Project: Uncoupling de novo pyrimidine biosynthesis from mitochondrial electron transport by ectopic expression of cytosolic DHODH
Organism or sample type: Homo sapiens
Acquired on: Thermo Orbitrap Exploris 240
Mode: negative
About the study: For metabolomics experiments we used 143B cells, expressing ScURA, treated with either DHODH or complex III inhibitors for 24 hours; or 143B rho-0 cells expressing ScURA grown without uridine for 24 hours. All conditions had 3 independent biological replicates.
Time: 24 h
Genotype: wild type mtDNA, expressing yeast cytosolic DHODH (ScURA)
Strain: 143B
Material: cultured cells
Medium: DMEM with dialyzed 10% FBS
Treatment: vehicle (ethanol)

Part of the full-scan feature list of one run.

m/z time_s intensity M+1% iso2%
60.993 1310 4.3e8 - -
60.993 1311 4.3e8 - -
61.997 1314 6.8e6 - -
101.061 1317 1.7e6 - -
60.993 1320 4.3e8 2 1
60.993 1322 4.4e8 - -
62.997 1329 5.4e6 - -
60.993 1332 4.3e8 2 -
60.993 1335 4.3e8 - -
61.997 1338 6.6e6 - -
60.993 1342 4.3e8 - -
60.993 1347 4.3e8 2 -
60.993 1351 4.2e8 2 1
60.993 1354 4.2e8 - -
61.996 1357 7.4e6 - -
60.993 1361 4.3e8 1 1
60.993 1365 4.3e8 1 -
61.988 1367 3.1e6 - -
60.993 1370 4.3e8 - -
62.997 1370 5.3e6 - -
62.997 1374 5.2e6 - -
60.993 1375 4.1e8 - -
101.061 1375 1.6e6 - -
60.993 1377 4.2e8 - -
166.054 1377 1.6e6 - -
